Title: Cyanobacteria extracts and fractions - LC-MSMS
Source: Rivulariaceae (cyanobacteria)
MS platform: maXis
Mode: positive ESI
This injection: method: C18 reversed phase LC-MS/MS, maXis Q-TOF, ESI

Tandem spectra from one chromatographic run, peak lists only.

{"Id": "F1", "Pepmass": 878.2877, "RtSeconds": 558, "peak_list": {"299.049": 253, "355.061": 535, "356.061": 233, "357.059": 186, "359.047": 295, "433.070": 327, "467.097": 349, "541.118": 999, "542.119": 496, "543.118": 343}}

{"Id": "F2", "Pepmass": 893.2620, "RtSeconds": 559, "peak_list": {"223.046": 136, "239.079": 142, "284.996": 104, "299.049": 321, "355.061": 999, "356.061": 326, "357.059": 169, "359.020": 268, "371.092": 197, "429.082": 216}}

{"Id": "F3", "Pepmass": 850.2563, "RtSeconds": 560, "peak_list": {"223.046": 204, "284.996": 155, "299.049": 309, "341.008": 120, "355.061": 999, "356.061": 356, "357.059": 192, "359.019": 295, "371.093": 353, "429.083": 240}}

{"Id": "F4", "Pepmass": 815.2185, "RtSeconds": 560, "peak_list": {"149.020": 219, "167.032": 207, "221.066": 223, "239.078": 425, "281.038": 217, "284.996": 284, "299.049": 627, "355.060": 999, "356.062": 365, "359.019": 268}}

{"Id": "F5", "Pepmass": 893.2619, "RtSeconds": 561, "peak_list": {"223.046": 191, "239.077": 167, "284.996": 150, "299.049": 385, "355.060": 999, "356.061": 422, "357.059": 235, "359.019": 431, "371.091": 209, "429.084": 278}}

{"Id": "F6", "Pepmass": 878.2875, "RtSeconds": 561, "peak_list": {"355.060": 155, "359.048": 304, "433.070": 283, "434.070": 96, "467.098": 375, "468.097": 135, "541.118": 999, "542.120": 455, "543.117": 340, "615.136": 109}}

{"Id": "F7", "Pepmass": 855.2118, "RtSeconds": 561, "peak_list": {"223.046": 72, "299.050": 104, "355.061": 260, "356.061": 185, "357.059": 187, "359.019": 87, "360.020": 66, "371.092": 76, "372.093": 68, "855.211": 999}}

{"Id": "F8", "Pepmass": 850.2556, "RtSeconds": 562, "peak_list": {"223.046": 197, "284.996": 144, "299.049": 321, "355.060": 999, "356.061": 342, "357.059": 190, "359.020": 296, "371.093": 363, "372.093": 137, "429.083": 247}}

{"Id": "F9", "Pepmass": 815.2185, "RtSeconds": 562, "peak_list": {"167.033": 222, "221.067": 206, "225.025": 175, "239.078": 331, "281.038": 212, "284.995": 221, "299.050": 537, "355.061": 999, "356.061": 297, "359.020": 283}}

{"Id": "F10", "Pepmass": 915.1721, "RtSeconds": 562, "peak_list": {"80.914": 31, "355.061": 33, "541.119": 26, "855.211": 999, "856.212": 807, "857.210": 665, "858.211": 373, "859.208": 142, "860.215": 41, "915.180": 682}}

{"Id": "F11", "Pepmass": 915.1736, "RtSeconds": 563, "peak_list": {"355.060": 43, "356.060": 42, "417.025": 31, "855.212": 877, "856.212": 699, "857.211": 602, "858.209": 302, "859.209": 162, "860.210": 44, "915.178": 999}}

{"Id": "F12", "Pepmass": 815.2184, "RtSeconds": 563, "peak_list": {"149.020": 225, "221.067": 235, "239.078": 531, "281.037": 226, "284.996": 237, "299.050": 593, "355.060": 999, "356.062": 416, "357.058": 269, "359.020": 262}}

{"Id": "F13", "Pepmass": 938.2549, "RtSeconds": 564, "peak_list": {"223.045": 118, "355.063": 191, "429.084": 157, "467.097": 200, "541.119": 316, "542.112": 116, "855.212": 999, "856.216": 909, "857.204": 474, "858.206": 222}}

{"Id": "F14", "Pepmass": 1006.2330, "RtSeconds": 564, "peak_list": {"223.045": 22, "355.068": 23, "356.063": 25, "357.058": 29, "541.125": 29, "782.190": 22, "855.206": 61, "856.204": 27, "857.202": 22, "1006.230": 999}}

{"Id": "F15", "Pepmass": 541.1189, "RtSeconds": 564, "peak_list": {"149.020": 21, "167.033": 29, "281.038": 21, "283.038": 27, "299.047": 45, "300.048": 29, "301.049": 58, "302.050": 22, "417.031": 19, "541.118": 999}}

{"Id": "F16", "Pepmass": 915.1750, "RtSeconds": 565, "peak_list": {"355.062": 52, "781.195": 34, "782.199": 45, "855.213": 999, "856.212": 879, "857.209": 739, "858.209": 329, "859.207": 216, "860.207": 60, "915.178": 766}}

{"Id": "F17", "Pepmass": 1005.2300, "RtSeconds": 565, "peak_list": {"299.050": 15, "355.061": 60, "356.060": 28, "357.059": 31, "372.094": 22, "429.081": 22, "430.084": 15, "431.078": 21, "781.193": 14, "1005.230": 999}}

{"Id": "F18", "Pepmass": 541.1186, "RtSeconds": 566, "peak_list": {"149.020": 17, "281.036": 11, "283.036": 20, "299.049": 35, "300.050": 23, "301.047": 40, "302.049": 20, "346.964": 14, "417.028": 11, "541.119": 999}}

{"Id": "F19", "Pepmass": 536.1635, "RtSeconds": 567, "peak_list": {"147.041": 140, "149.020": 236, "167.033": 265, "281.038": 383, "299.049": 999, "300.050": 280, "301.047": 171, "344.966": 190, "359.020": 123, "415.029": 218}}

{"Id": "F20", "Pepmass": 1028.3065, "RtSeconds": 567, "peak_list": {"355.059": 119, "541.117": 177, "543.109": 114, "565.079": 361, "566.080": 171, "855.212": 144, "856.214": 284, "857.209": 999, "858.211": 577, "859.210": 321}}

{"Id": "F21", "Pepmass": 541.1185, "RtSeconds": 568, "peak_list": {"149.019": 20, "167.034": 13, "281.037": 14, "283.033": 19, "299.049": 33, "300.050": 28, "301.047": 50, "302.048": 15, "417.025": 12, "541.118": 999}}

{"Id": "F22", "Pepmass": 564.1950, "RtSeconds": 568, "peak_list": {"227.183": 217, "282.265": 732, "310.298": 566, "311.301": 221, "561.119": 251, "561.447": 999, "561.502": 270, "562.131": 283, "562.454": 555, "562.473": 650}}

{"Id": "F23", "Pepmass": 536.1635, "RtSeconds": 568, "peak_list": {"147.040": 120, "149.020": 311, "167.033": 394, "225.026": 111, "281.038": 456, "299.049": 999, "300.051": 248, "301.047": 163, "344.967": 275, "415.030": 203}}

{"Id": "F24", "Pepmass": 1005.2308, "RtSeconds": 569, "peak_list": {"355.059": 55, "433.073": 30, "541.121": 30, "781.191": 62, "782.186": 29, "869.228": 83, "870.226": 63, "871.222": 65, "1003.213": 40, "1005.229": 999}}

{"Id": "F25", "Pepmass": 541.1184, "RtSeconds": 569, "peak_list": {"149.019": 29, "151.024": 29, "167.034": 52, "283.274": 26, "299.047": 57, "300.050": 28, "301.049": 81, "302.048": 28, "417.028": 27, "541.119": 999}}

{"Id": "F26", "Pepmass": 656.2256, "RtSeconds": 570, "peak_list": {"163.037": 28, "181.049": 23, "223.047": 24, "237.062": 999, "238.063": 225, "239.060": 111, "311.086": 67}}

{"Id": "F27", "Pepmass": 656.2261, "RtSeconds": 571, "peak_list": {"163.037": 34, "181.048": 24, "223.045": 21, "237.062": 999, "238.063": 207, "239.060": 101, "311.087": 67}}

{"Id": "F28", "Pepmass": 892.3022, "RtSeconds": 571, "peak_list": {"355.057": 276, "359.046": 297, "373.064": 319, "481.114": 326, "541.120": 642, "542.115": 454, "543.112": 289, "555.137": 999, "556.134": 569, "557.132": 361}}

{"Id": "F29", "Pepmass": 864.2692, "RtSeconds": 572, "peak_list": {"223.045": 310, "299.048": 230, "355.061": 999, "356.063": 216, "357.061": 179, "359.019": 198, "360.021": 167, "369.075": 445, "371.090": 294, "429.081": 175}}

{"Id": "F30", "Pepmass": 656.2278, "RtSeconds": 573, "peak_list": {"142.913": 132, "223.046": 89, "226.937": 112, "237.062": 999, "238.066": 191, "239.063": 110, "311.092": 100, "313.081": 65, "653.443": 75, "654.448": 62}}
